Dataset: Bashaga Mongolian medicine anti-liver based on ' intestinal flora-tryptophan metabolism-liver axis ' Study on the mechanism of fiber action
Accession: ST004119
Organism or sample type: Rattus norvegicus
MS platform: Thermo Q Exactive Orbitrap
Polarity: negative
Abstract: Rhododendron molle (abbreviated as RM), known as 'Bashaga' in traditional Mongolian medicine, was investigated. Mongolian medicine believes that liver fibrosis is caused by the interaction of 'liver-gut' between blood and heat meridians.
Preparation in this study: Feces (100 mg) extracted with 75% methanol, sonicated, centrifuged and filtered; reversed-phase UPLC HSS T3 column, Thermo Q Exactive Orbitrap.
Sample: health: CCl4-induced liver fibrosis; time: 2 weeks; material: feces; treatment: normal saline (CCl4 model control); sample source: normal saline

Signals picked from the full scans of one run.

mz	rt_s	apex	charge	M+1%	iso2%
329.2156	463	5.5e4	-	-	-
489.3586	463	5.2e4	-	-	-
404.8459	463	4.0e4	-	-	-
453.3220	463	3.6e4	-	-	-
493.3533	463	3.6e4	-	-	-
478.3617	463	3.5e4	-	-	-
319.2278	463	2.6e4	-	-	-
653.4627	463	2.4e4	-	-	-
583.3363	466	2.1e5	-	-	-
451.3430	466	1.1e5	-	-	-
506.3247	466	8.3e4	-	-	-
634.3336	466	8.1e4	-	-	-
445.3322	466	5.0e4	-	-	-
439.2160	466	3.0e4	-	-	-
184.9015	466	2.2e4	-	-	-
526.3519	468	7.9e4	-	-	-
491.3377	468	6.7e4	-	-	-
155.8960	468	4.5e4	-	-	-
656.7145	468	3.0e4	-	-	-
247.1701	470	1.2e5	-	-	-
374.2428	470	4.8e4	-	-	-
243.7903	470	2.8e4	-	-	-
456.0510	470	2.7e4	-	-	-
205.9226	470	2.6e4	-	-	-
393.1375	470	2.0e4	-	-	-
247.8986	470	1.9e4	-	-	-
264.9444	470	1.9e4	-	-	-
343.8934	470	1.8e4	-	-	-
619.4205	470	1.6e4	-	-	-
576.3326	472	1.1e5	-	-	-
399.2541	472	1.0e5	-	-	-
419.2800	472	4.4e4	-	-	-
521.3481	472	3.5e4	-	-	-
774.4971	472	3.4e4	-	-	-
149.0233	472	1.8e4	-	-	-
188.8608	472	1.7e4	-	-	-
291.1602	472	1.7e4	-	-	-
369.8433	472	1.7e4	-	-	-
148.9418	472	1.6e4	-	-	-
471.3478	474	1.7e5	-	-	-
